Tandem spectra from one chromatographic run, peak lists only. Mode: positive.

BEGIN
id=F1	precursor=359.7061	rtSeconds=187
ProductMz, RelativeIntensity
351.198, 100
210.110, 96
166.085, 85
133.085, 80
188.102, 78
144.077, 70
177.116, 68
258.202, 59
307.168, 58
337.197, 56
337.671, 53
89.059, 51
340.208, 50
276.168, 48
337.161, 45
178.114, 42
329.189, 41
90.067, 40
END

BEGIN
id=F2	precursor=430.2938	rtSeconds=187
ProductMz, RelativeIntensity
413.274, 100
228.117, 39
133.083, 24
414.278, 17
147.098, 15
424.249, 15
391.723, 12
428.269, 12
269.139, 12
397.747, 10
219.173, 9
89.059, 9
206.150, 8
425.278, 8
132.084, 8
173.075, 7
394.245, 7
396.200, 7
END

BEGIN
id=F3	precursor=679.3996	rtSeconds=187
ProductMz, RelativeIntensity
663.384, 100
229.129, 42
664.404, 40
133.082, 38
321.135, 36
292.176, 35
661.375, 35
294.190, 33
514.114, 33
233.053, 32
434.225, 32
665.403, 32
125.092, 31
563.171, 31
676.730, 31
388.182, 30
103.038, 30
206.127, 29
END

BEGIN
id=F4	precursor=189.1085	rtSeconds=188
ProductMz, RelativeIntensity
171.101, 100
125.096, 77
189.110, 74
97.101, 31
126.099, 20
153.089, 16
107.083, 13
172.103, 9
172.043, 9
143.103, 8
155.106, 7
155.130, 7
101.096, 7
144.110, 7
165.111, 6
166.116, 6
154.092, 5
153.115, 4
END

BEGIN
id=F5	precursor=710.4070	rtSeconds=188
ProductMz, RelativeIntensity
710.416, 100
103.040, 17
694.391, 13
177.110, 8
133.084, 7
693.403, 7
323.168, 6
338.203, 6
89.061, 6
221.132, 6
227.062, 6
470.288, 6
235.137, 6
294.174, 5
663.385, 5
708.360, 5
708.448, 5
381.218, 4
END

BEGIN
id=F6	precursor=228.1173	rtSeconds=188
ProductMz, RelativeIntensity
228.117, 100
181.121, 24
209.049, 10
182.129, 9
208.052, 9
167.108, 9
181.089, 6
225.013, 6
186.954, 6
END

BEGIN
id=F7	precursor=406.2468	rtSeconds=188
ProductMz, RelativeIntensity
133.086, 100
397.737, 77
404.711, 55
248.150, 47
237.147, 42
308.204, 40
177.213, 39
292.174, 39
139.074, 37
340.179, 35
380.233, 33
158.079, 32
117.061, 31
221.137, 31
379.736, 30
327.208, 30
189.123, 29
350.239, 29
END

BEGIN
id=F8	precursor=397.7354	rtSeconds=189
ProductMz, RelativeIntensity
211.090, 100
89.058, 32
336.204, 22
382.739, 20
212.096, 20
380.715, 17
226.138, 13
292.173, 13
380.223, 12
131.073, 12
142.083, 11
316.954, 11
337.118, 10
244.147, 10
278.160, 10
347.102, 10
270.155, 10
327.197, 10
END

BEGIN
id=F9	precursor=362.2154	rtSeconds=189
ProductMz, RelativeIntensity
133.086, 100
89.060, 83
193.049, 70
177.111, 59
221.135, 26
155.097, 22
343.134, 12
178.113, 11
283.175, 10
102.065, 9
239.147, 7
265.155, 7
195.123, 7
253.070, 6
327.203, 6
266.162, 6
309.182, 6
199.130, 6
END

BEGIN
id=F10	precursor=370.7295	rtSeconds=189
ProductMz, RelativeIntensity
89.059, 100
177.109, 85
133.085, 77
362.217, 60
221.137, 38
362.721, 20
199.124, 16
363.230, 14
370.727, 13
155.098, 12
340.204, 12
134.087, 11
179.110, 10
283.173, 9
184.100, 8
337.193, 8
331.201, 8
178.116, 8
END

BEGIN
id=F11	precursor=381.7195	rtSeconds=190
ProductMz, RelativeIntensity
133.085, 100
89.058, 33
221.135, 31
362.220, 25
177.115, 19
373.219, 19
337.164, 18
363.224, 14
189.044, 14
371.232, 14
166.084, 13
254.143, 13
373.717, 13
349.188, 11
320.186, 11
362.728, 11
243.149, 10
87.060, 10
END

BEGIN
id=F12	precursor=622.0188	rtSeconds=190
ProductMz, RelativeIntensity
622.026, 100
540.001, 12
333.176, 9
620.362, 6
311.195, 5
303.895, 4
475.991, 3
559.012, 3
147.073, 3
289.941, 3
394.029, 3
349.068, 3
619.357, 3
309.950, 3
170.163, 3
584.096, 3
267.941, 3
315.166, 3
END

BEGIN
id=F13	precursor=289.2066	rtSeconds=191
ProductMz, RelativeIntensity
170.152, 100
289.211, 90
171.156, 11
END

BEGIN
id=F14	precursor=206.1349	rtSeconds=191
ProductMz, RelativeIntensity
206.138, 100
188.125, 6
143.096, 5
76.072, 3
80.945, 3
157.066, 3
189.162, 3
170.114, 2
END

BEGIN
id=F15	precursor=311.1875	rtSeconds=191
ProductMz, RelativeIntensity
311.191, 100
309.175, 20
139.144, 18
188.070, 12
269.043, 12
256.140, 11
207.117, 11
218.017, 9
184.025, 8
END

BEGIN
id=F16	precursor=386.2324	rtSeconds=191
ProductMz, RelativeIntensity
89.058, 100
133.085, 97
177.112, 44
205.083, 28
134.087, 24
221.137, 19
124.080, 18
178.117, 14
151.099, 9
103.040, 9
103.075, 8
155.101, 7
384.253, 7
168.105, 6
371.227, 6
369.711, 6
235.124, 6
154.102, 6
END

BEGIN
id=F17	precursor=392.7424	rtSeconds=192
ProductMz, RelativeIntensity
133.085, 100
177.112, 69
89.060, 55
384.234, 45
221.138, 39
265.164, 16
243.147, 14
199.124, 14
391.187, 12
178.115, 10
134.089, 10
131.069, 10
353.215, 6
90.062, 6
210.116, 6
239.151, 5
309.193, 5
385.740, 5
END

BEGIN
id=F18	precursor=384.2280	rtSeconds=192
ProductMz, RelativeIntensity
133.085, 100
89.059, 76
177.110, 38
155.098, 34
243.150, 11
199.126, 9
283.174, 9
117.089, 8
124.079, 7
221.137, 7
327.197, 7
146.093, 7
131.073, 7
134.089, 7
265.162, 6
239.148, 6
222.135, 5
154.093, 4
END

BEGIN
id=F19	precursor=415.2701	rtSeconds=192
ProductMz, RelativeIntensity
133.084, 100
177.109, 63
89.058, 53
362.854, 37
178.118, 31
268.086, 30
316.223, 30
381.695, 28
413.204, 27
145.019, 27
365.191, 25
388.842, 25
397.223, 24
265.153, 24
219.118, 23
351.196, 23
349.164, 23
408.725, 23
END

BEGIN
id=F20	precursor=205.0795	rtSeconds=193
ProductMz, RelativeIntensity
205.080, 100
103.075, 65
188.123, 58
102.053, 49
170.118, 40
114.970, 31
186.939, 30
146.056, 25
END

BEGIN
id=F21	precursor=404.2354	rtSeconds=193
ProductMz, RelativeIntensity
395.223, 100
133.086, 57
89.058, 57
395.725, 40
177.113, 35
210.113, 32
166.090, 29
232.128, 18
178.114, 18
221.135, 15
134.089, 15
135.095, 11
199.130, 10
113.059, 10
254.137, 9
395.187, 8
239.085, 8
191.097, 8
END

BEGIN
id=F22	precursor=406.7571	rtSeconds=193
ProductMz, RelativeIntensity
405.242, 100
89.060, 34
227.029, 18
177.110, 17
283.170, 16
404.216, 15
221.141, 13
397.245, 13
174.067, 12
214.174, 12
114.052, 12
206.107, 12
133.085, 11
185.132, 11
178.113, 10
134.089, 9
396.218, 9
321.118, 8
END

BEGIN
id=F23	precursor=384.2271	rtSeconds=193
ProductMz, RelativeIntensity
133.083, 100
177.108, 44
155.096, 29
349.206, 26
199.123, 25
221.136, 22
239.147, 21
255.177, 16
196.122, 16
89.064, 15
178.115, 14
102.061, 14
328.202, 14
243.147, 13
223.093, 13
177.087, 12
87.042, 12
349.161, 12
END

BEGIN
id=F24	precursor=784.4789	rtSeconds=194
ProductMz, RelativeIntensity
784.488, 100
133.084, 49
767.460, 34
761.541, 22
177.111, 22
358.978, 16
781.465, 15
782.468, 14
768.473, 14
89.051, 13
89.059, 13
153.062, 13
237.013, 13
353.226, 12
191.146, 12
323.150, 12
781.999, 12
391.242, 11
END

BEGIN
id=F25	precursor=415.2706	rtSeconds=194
ProductMz, RelativeIntensity
413.708, 100
413.210, 97
133.085, 55
103.039, 39
407.908, 33
184.005, 32
335.184, 31
368.164, 28
397.240, 28
341.922, 28
175.102, 27
406.237, 25
192.021, 25
166.122, 24
147.114, 24
395.145, 23
251.171, 21
226.099, 20
END

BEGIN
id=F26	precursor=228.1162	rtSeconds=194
ProductMz, RelativeIntensity
228.120, 100
184.167, 80
141.961, 17
186.955, 16
127.974, 15
211.095, 15
185.173, 14
165.055, 7
109.070, 6
END

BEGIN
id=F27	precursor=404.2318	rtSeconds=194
ProductMz, RelativeIntensity
193.047, 100
387.161, 31
237.077, 16
133.084, 15
89.059, 11
155.096, 9
177.112, 8
103.036, 8
166.093, 7
194.047, 7
170.151, 5
388.166, 5
223.167, 5
144.074, 4
288.885, 4
238.078, 4
221.137, 4
344.150, 4
END

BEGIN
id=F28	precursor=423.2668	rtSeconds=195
ProductMz, RelativeIntensity
133.084, 100
406.247, 53
414.761, 49
177.111, 35
89.059, 34
417.237, 31
406.748, 24
221.138, 23
415.264, 17
417.738, 14
243.144, 13
166.091, 13
232.129, 11
175.095, 11
188.105, 10
199.126, 10
134.089, 10
287.176, 8
END

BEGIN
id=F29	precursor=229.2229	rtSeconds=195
ProductMz, RelativeIntensity
229.225, 100
184.169, 56
95.084, 3
185.003, 2
186.954, 2
END

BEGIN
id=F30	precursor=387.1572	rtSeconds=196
ProductMz, RelativeIntensity
193.048, 100
237.075, 34
172.111, 13
328.128, 13
376.990, 12
281.101, 12
267.168, 12
385.136, 10
347.185, 9
218.135, 9
200.995, 9
371.251, 8
194.053, 8
286.890, 8
223.096, 8
352.373, 8
287.249, 7
385.167, 7
END

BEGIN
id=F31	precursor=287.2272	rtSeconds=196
ProductMz, RelativeIntensity
184.169, 100
287.231, 21
185.172, 12
END

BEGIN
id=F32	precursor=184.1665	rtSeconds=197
ProductMz, RelativeIntensity
184.168, 100
97.969, 23
141.958, 17
159.969, 17
121.066, 9
138.971, 8
95.088, 7
127.105, 6
154.991, 6
130.121, 6
END

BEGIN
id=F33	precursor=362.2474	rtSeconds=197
ProductMz, RelativeIntensity
326.230, 100
308.228, 23
327.232, 19
233.191, 13
344.241, 13
133.104, 12
251.195, 9
215.177, 9
280.221, 9
360.223, 9
97.100, 8
345.918, 8
109.099, 8
183.139, 7
221.233, 7
146.073, 6
309.221, 6
214.146, 6
END

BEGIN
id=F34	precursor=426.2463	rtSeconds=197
ProductMz, RelativeIntensity
89.061, 100
417.235, 100
144.075, 83
103.037, 80
133.085, 76
415.262, 60
117.087, 57
232.138, 56
239.124, 51
306.029, 47
177.112, 46
210.115, 46
161.119, 44
265.156, 43
407.262, 40
305.158, 37
309.128, 36
134.086, 35
END

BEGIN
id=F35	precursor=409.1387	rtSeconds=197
ProductMz, RelativeIntensity
112.075, 100
390.750, 89
201.123, 78
381.195, 75
87.045, 71
231.085, 68
407.246, 68
158.139, 66
163.093, 66
395.218, 63
279.143, 62
386.265, 62
327.232, 62
177.109, 60
173.063, 59
389.257, 57
401.179, 57
394.113, 56
END

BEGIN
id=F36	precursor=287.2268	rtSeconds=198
ProductMz, RelativeIntensity
184.168, 100
185.173, 13
285.278, 3
127.111, 2
END

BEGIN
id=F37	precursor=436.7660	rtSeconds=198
ProductMz, RelativeIntensity
177.111, 100
133.085, 99
89.059, 76
221.136, 37
435.213, 30
265.166, 26
243.150, 23
353.212, 22
428.262, 21
199.126, 20
436.762, 13
428.764, 11
130.085, 10
417.246, 10
397.243, 10
415.241, 9
155.097, 8
80.055, 8
END

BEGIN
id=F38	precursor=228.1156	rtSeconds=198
ProductMz, RelativeIntensity
228.117, 100
184.193, 19
211.100, 15
129.048, 12
145.925, 12
156.135, 12
211.175, 11
167.064, 10
152.973, 9
168.991, 9
END

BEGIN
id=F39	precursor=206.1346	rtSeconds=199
ProductMz, RelativeIntensity
206.138, 100
188.128, 12
178.119, 9
170.120, 8
103.079, 4
187.127, 2
END

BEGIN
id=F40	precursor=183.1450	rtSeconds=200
ProductMz, RelativeIntensity
156.137, 100
183.149, 99
141.956, 34
97.968, 32
157.144, 22
159.942, 10
159.970, 9
165.051, 7
160.972, 6
160.003, 5
156.030, 5
END

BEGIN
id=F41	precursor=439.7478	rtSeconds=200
ProductMz, RelativeIntensity
133.083, 100
233.075, 51
221.134, 48
103.044, 42
228.121, 40
298.165, 35
87.045, 32
283.137, 32
251.104, 31
103.021, 30
302.684, 30
309.161, 28
384.239, 28
153.092, 27
195.119, 27
263.109, 27
177.109, 26
229.106, 25
END

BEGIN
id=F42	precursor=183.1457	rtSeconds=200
ProductMz, RelativeIntensity
183.149, 100
156.138, 88
141.958, 30
159.969, 14
157.142, 9
137.095, 8
97.967, 6
142.053, 4
142.960, 4
161.095, 3
161.141, 3
177.983, 3
143.092, 3
119.089, 2
91.053, 2
END

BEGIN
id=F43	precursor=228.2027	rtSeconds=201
ProductMz, RelativeIntensity
228.205, 100
167.062, 62
183.149, 62
190.082, 57
145.925, 52
185.162, 18
188.032, 13
END

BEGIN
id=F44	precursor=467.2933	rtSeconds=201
ProductMz, RelativeIntensity
133.084, 100
177.111, 53
458.788, 44
461.263, 42
89.059, 37
450.275, 35
243.147, 24
459.287, 20
265.167, 20
450.769, 18
221.141, 16
461.763, 15
459.793, 10
254.138, 10
210.117, 9
353.220, 9
175.095, 8
276.155, 7
END

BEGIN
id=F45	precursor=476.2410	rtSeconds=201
ProductMz, RelativeIntensity
133.086, 100
476.243, 43
469.262, 23
204.067, 19
207.116, 17
310.189, 17
473.774, 14
177.111, 14
473.266, 14
178.113, 14
383.150, 14
249.050, 13
431.200, 11
292.128, 11
259.143, 11
343.245, 11
420.235, 11
314.032, 10
END

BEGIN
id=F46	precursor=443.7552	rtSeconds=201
ProductMz, RelativeIntensity
427.292, 100
89.061, 77
103.076, 46
235.153, 44
205.140, 31
249.168, 29
103.039, 28
347.714, 26
259.160, 24
279.143, 24
191.131, 23
265.156, 23
147.059, 21
180.033, 21
428.295, 21
133.085, 20
133.101, 20
121.083, 19
END

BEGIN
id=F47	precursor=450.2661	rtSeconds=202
ProductMz, RelativeIntensity
133.085, 100
177.112, 73
89.059, 68
221.136, 27
193.050, 21
199.125, 16
178.117, 11
431.191, 10
265.161, 9
243.148, 9
237.076, 8
155.097, 7
448.215, 7
353.215, 6
309.192, 6
397.235, 6
131.070, 6
432.197, 5
END

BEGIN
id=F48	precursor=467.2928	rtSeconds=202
ProductMz, RelativeIntensity
133.085, 100
458.790, 59
177.112, 55
89.061, 36
459.291, 23
461.266, 22
459.790, 21
450.272, 20
450.777, 16
210.116, 15
135.104, 13
461.774, 10
232.129, 10
221.136, 10
161.112, 10
131.067, 9
338.728, 8
254.140, 8
END

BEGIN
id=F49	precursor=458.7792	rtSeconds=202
ProductMz, RelativeIntensity
133.085, 100
221.135, 50
89.061, 50
177.111, 46
456.250, 18
450.754, 17
309.192, 16
117.090, 15
102.067, 15
265.168, 14
219.125, 14
450.278, 13
103.074, 12
243.149, 12
443.270, 12
178.117, 11
124.081, 10
228.125, 9
END

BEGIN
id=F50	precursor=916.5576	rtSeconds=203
ProductMz, RelativeIntensity
321.932, 100
177.114, 99
395.178, 67
621.977, 64
265.166, 61
914.019, 58
815.322, 57
789.995, 54
254.168, 51
632.755, 46
714.172, 45
279.114, 44
592.359, 44
625.089, 44
730.871, 43
166.051, 42
913.911, 42
449.215, 41
END

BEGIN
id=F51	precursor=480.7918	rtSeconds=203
ProductMz, RelativeIntensity
133.085, 100
89.059, 79
177.111, 73
221.137, 45
479.245, 20
199.123, 19
472.284, 18
309.193, 11
178.114, 9
134.088, 9
353.214, 9
166.089, 8
265.165, 7
397.250, 7
243.147, 7
472.789, 6
90.063, 6
188.100, 5
END

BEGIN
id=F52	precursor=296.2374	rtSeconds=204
ProductMz, RelativeIntensity
296.241, 100
251.187, 51
239.240, 43
133.084, 35
176.082, 35
213.114, 32
251.160, 30
185.108, 30
188.145, 30
252.176, 27
163.075, 26
205.122, 24
260.127, 20
249.146, 19
171.112, 18
258.081, 17
195.099, 16
215.122, 8
END

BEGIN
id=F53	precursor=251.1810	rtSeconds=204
ProductMz, RelativeIntensity
251.183, 100
195.122, 52
206.136, 43
194.126, 33
127.036, 33
100.114, 31
89.063, 30
217.072, 28
175.149, 27
151.101, 26
193.116, 25
107.067, 22
133.088, 21
169.095, 20
175.086, 19
145.129, 15
189.091, 8
134.086, 4
END

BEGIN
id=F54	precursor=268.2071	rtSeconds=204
ProductMz, RelativeIntensity
251.186, 100
245.050, 17
207.144, 14
233.121, 11
252.190, 10
145.125, 10
195.124, 10
251.122, 9
175.104, 9
231.136, 8
157.102, 8
161.104, 8
109.101, 5
END

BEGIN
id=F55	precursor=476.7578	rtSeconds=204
ProductMz, RelativeIntensity
193.048, 100
194.048, 25
237.077, 24
177.109, 17
134.092, 15
103.039, 15
149.023, 13
438.231, 13
89.057, 11
133.088, 11
475.215, 10
251.149, 10
88.047, 10
228.124, 9
196.132, 8
210.114, 8
441.263, 8
468.755, 8
END

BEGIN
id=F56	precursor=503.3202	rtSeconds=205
ProductMz, RelativeIntensity
133.085, 100
177.110, 56
501.254, 43
89.061, 39
221.136, 31
243.154, 22
501.758, 21
265.165, 18
485.284, 10
87.046, 8
309.199, 8
144.077, 8
494.304, 8
486.298, 7
353.217, 7
175.092, 7
375.198, 6
234.144, 6
END

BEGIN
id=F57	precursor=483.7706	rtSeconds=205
ProductMz, RelativeIntensity
89.056, 100
133.085, 77
177.109, 68
117.091, 65
221.141, 60
103.037, 58
102.068, 47
188.101, 43
465.236, 43
279.186, 40
232.138, 40
313.839, 40
104.079, 38
149.083, 36
179.116, 36
326.218, 36
303.686, 35
135.085, 33
END

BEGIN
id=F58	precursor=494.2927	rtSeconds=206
ProductMz, RelativeIntensity
133.086, 100
177.112, 72
89.059, 43
221.137, 26
475.212, 24
281.098, 18
193.049, 17
237.073, 16
155.095, 12
175.095, 12
476.215, 10
309.191, 9
178.114, 9
134.092, 8
487.791, 8
124.079, 7
90.064, 7
265.163, 7
END

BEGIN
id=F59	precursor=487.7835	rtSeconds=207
ProductMz, RelativeIntensity
471.308, 100
133.085, 50
193.044, 42
177.113, 38
249.166, 38
221.138, 32
103.042, 30
230.120, 30
295.689, 30
219.127, 27
263.199, 26
481.279, 25
146.089, 25
80.053, 25
117.091, 24
314.194, 23
161.117, 22
175.094, 22
END

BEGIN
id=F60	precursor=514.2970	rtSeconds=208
ProductMz, RelativeIntensity
133.086, 100
177.111, 76
89.060, 63
221.137, 38
199.125, 19
505.293, 13
147.097, 9
134.088, 9
80.055, 8
175.095, 7
113.057, 7
168.110, 7
191.130, 6
333.061, 6
243.150, 6
419.232, 6
265.179, 6
155.101, 6
END

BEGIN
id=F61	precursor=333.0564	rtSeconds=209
ProductMz, RelativeIntensity
333.060, 100
285.181, 15
225.145, 7
203.055, 7
321.088, 7
244.078, 6
227.282, 6
287.189, 6
331.199, 6
269.047, 6
183.117, 5
275.113, 5
251.176, 4
273.270, 2
177.056, 2
END

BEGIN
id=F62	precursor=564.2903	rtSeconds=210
ProductMz, RelativeIntensity
561.309, 100
133.084, 99
193.047, 72
560.818, 64
557.810, 61
89.059, 55
315.114, 40
177.111, 39
539.230, 38
237.074, 37
535.789, 37
241.134, 34
297.677, 33
178.118, 30
242.140, 30
502.117, 30
151.073, 29
171.064, 29
END

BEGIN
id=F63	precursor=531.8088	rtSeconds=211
ProductMz, RelativeIntensity
103.039, 100
237.069, 81
524.820, 72
515.337, 71
134.091, 67
147.102, 61
177.107, 61
131.068, 60
193.050, 60
103.075, 57
89.058, 54
516.317, 45
529.311, 45
133.085, 43
324.210, 38
235.124, 36
291.174, 36
178.112, 36
END

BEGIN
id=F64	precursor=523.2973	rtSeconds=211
ProductMz, RelativeIntensity
133.085, 100
177.113, 60
265.169, 57
103.041, 53
175.094, 51
221.138, 49
351.201, 40
119.070, 39
295.692, 39
115.073, 38
263.152, 37
142.939, 37
89.059, 34
346.138, 30
147.100, 30
211.128, 30
243.149, 30
356.673, 28
END

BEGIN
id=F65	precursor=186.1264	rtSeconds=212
ProductMz, RelativeIntensity
163.113, 100
186.125, 59
145.102, 42
121.099, 36
97.067, 35
127.099, 26
98.102, 24
181.121, 24
164.109, 21
145.953, 19
123.110, 4
END

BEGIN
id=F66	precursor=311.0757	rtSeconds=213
ProductMz, RelativeIntensity
311.079, 100
156.010, 39
156.077, 22
157.079, 16
171.080, 13
245.133, 13
147.083, 13
191.103, 11
252.127, 11
131.017, 10
241.122, 10
229.152, 9
201.126, 9
249.186, 8
141.159, 8
218.020, 8
163.070, 7
201.059, 6
END

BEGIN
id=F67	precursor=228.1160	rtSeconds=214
ProductMz, RelativeIntensity
145.935, 100
210.040, 53
187.052, 48
END

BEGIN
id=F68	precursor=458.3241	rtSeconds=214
ProductMz, RelativeIntensity
441.310, 100
456.319, 40
442.306, 33
263.184, 30
89.058, 29
205.151, 26
147.097, 24
442.343, 21
339.246, 21
383.237, 17
167.069, 17
220.159, 16
133.084, 16
191.126, 16
210.141, 15
353.981, 15
379.219, 15
103.076, 15
END

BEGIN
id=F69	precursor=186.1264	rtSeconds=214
ProductMz, RelativeIntensity
163.113, 100
145.102, 50
127.084, 39
121.099, 35
121.086, 32
163.091, 31
164.098, 29
117.977, 28
146.963, 26
128.951, 26
102.037, 23
146.109, 22
111.117, 18
75.026, 18
128.096, 18
END

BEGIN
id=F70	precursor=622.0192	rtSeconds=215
ProductMz, RelativeIntensity
622.028, 100
193.049, 61
607.296, 20
620.427, 19
237.072, 16
133.085, 11
539.998, 8
558.014, 8
177.110, 8
477.992, 7
391.975, 6
191.131, 6
352.940, 6
309.946, 5
194.050, 5
331.950, 5
603.407, 5
312.008, 4
END

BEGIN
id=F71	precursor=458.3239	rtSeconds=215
ProductMz, RelativeIntensity
441.304, 100
458.322, 32
442.307, 27
103.073, 20
267.091, 16
150.128, 14
228.122, 13
147.098, 12
148.109, 12
267.191, 11
377.029, 11
219.173, 11
333.172, 11
161.106, 10
313.136, 10
131.068, 10
177.109, 10
136.074, 10
END

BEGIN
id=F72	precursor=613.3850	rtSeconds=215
ProductMz, RelativeIntensity
133.084, 100
605.385, 32
468.894, 28
610.307, 28
611.316, 25
593.342, 25
249.046, 23
199.125, 22
596.325, 21
591.097, 20
280.165, 20
177.109, 19
221.117, 19
343.968, 19
213.166, 19
561.866, 18
194.133, 18
300.203, 18
END

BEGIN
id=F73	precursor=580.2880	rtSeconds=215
ProductMz, RelativeIntensity
133.085, 100
89.059, 35
177.111, 33
265.167, 28
325.126, 26
563.269, 26
353.225, 21
155.097, 15
134.089, 15
193.046, 15
309.194, 12
147.101, 12
221.134, 11
87.046, 11
228.130, 11
397.239, 11
283.177, 10
375.193, 9
END

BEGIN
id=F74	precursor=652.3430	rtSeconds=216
ProductMz, RelativeIntensity
652.348, 100
193.050, 41
193.073, 37
649.382, 26
622.815, 18
623.336, 18
607.291, 18
467.797, 17
374.943, 16
221.108, 15
650.457, 15
237.093, 14
641.840, 14
613.952, 14
569.945, 13
384.214, 13
279.050, 12
548.349, 12
END

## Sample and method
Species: Homo sapiens
Acquired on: maXis
Study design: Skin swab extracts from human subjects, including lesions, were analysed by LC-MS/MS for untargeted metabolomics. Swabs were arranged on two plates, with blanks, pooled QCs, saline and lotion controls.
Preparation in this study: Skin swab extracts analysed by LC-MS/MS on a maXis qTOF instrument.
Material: skin swab extract
Dataset: skin swabs
Tags: skin swabs, lesions
